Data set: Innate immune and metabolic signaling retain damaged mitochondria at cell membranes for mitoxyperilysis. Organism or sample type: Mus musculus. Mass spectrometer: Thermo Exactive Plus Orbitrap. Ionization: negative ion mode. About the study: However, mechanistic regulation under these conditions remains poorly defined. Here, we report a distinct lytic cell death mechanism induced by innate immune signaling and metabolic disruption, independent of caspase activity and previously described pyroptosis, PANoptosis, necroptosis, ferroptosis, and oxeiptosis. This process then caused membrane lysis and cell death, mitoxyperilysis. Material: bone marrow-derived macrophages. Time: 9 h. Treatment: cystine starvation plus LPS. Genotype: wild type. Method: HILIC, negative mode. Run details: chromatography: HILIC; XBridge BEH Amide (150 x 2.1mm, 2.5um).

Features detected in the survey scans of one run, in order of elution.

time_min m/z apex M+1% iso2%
11.69 251.945 3.3e4 - -
11.69 273.145 3.2e4 - -
11.69 316.133 3.2e4 - -
11.69 332.129 3.1e4 - -
11.73 170.024 2.4e5 - -
11.73 137.038 8.2e4 - -
11.73 351.102 6.7e4 - -
11.73 297.068 5.4e4 - -
11.73 816.580 4.7e4 - -
11.73 128.051 3.3e4 - -
11.73 320.065 3.3e4 - -
11.77 585.305 1.6e5 - -
11.77 590.359 1.2e5 - -
11.77 347.117 1.2e5 23 -
11.77 383.012 1.2e5 - -
11.77 172.021 7.9e4 - -
11.77 96.960 5.9e4 - -
11.77 135.014 5.1e4 - -
11.77 140.035 4.7e4 - -
11.77 385.009 4.2e4 - -
11.81 583.325 4.2e5 29 -
11.85 571.289 7.0e5 26 -
11.85 192.034 2.1e5 - -
11.85 92.025 1.8e5 - -
11.85 314.172 8.7e4 - -
11.85 133.016 4.0e4 - -
11.85 286.912 3.3e4 - -
11.89 454.111 3.9e5 - -
11.89 176.039 2.1e5 - -
11.89 185.022 1.0e5 - -
11.89 259.039 6.4e4 - -
11.89 306.057 6.3e4 - -
11.89 333.059 4.2e4 - -
11.89 68.025 3.0e4 - -
11.93 557.310 4.1e5 28 -
11.93 180.034 2.9e5 - -
11.93 424.155 2.4e5 - -
11.93 199.805 1.1e5 - -
11.93 111.009 1.1e5 - -
11.93 210.932 9.3e4 - -
11.93 668.295 6.8e4 - -
11.93 257.078 6.3e4 - -
11.93 172.005 5.3e4 - -
11.93 392.232 4.8e4 - -
11.93 241.217 4.2e4 - -
11.97 111.020 6.5e5 - -
11.97 204.070 2.4e5 - -
11.97 286.925 2.2e5 - -
11.97 154.881 1.9e5 - -
11.97 250.948 1.8e5 - -
11.97 288.922 1.7e5 - -
11.97 147.030 1.5e5 - -
11.97 152.035 9.9e4 - -
11.97 252.945 9.6e4 - -
11.97 192.990 8.2e4 - -
11.97 290.919 7.5e4 - -
11.97 307.097 6.4e4 - -
11.97 460.131 6.2e4 - -
11.97 215.104 6.2e4 - -
11.97 135.073 5.8e4 - -
11.97 306.063 5.7e4 - -
11.97 217.108 5.4e4 - -
12.01 541.171 4.6e5 25 -
12.01 144.067 4.5e5 - -
12.01 280.036 2.6e5 - -
12.01 233.154 2.5e5 - -
12.01 350.151 2.2e5 33 -
12.01 200.056 2.0e5 - -
12.01 222.968 1.4e5 - -
12.01 302.121 1.3e5 - -
12.01 282.033 1.1e5 - -
12.01 91.633 1.1e5 - -
12.01 175.061 9.1e4 - -
12.01 110.025 8.9e4 - -
12.01 187.061 8.8e4 - -
12.01 72.554 8.1e4 - -
12.01 244.059 8.1e4 - -
12.01 185.155 8.1e4 - -
12.01 289.087 7.1e4 - -
12.01 339.050 7.0e4 - -
12.01 405.044 6.6e4 - -
12.01 140.035 3.5e4 - -
12.05 166.984 2.1e5 - -
12.05 401.134 1.8e5 - -
12.05 99.009 1.1e5 - -
12.05 540.175 1.1e5 - -
12.05 222.077 9.6e4 - -
12.05 282.058 9.5e4 - -
12.05 408.037 9.1e4 - -
12.05 415.235 7.1e4 - -
12.05 275.035 4.9e4 - -
12.09 302.123 2.5e5 - -
12.09 185.022 1.7e5 - -
12.09 302.203 1.2e5 - -
12.09 302.009 1.0e5 - -
12.09 172.958 6.9e4 - -
12.09 167.035 6.6e4 - -
12.09 272.795 6.1e4 - -
12.09 243.027 5.8e4 - -
12.09 189.077 3.2e4 - -
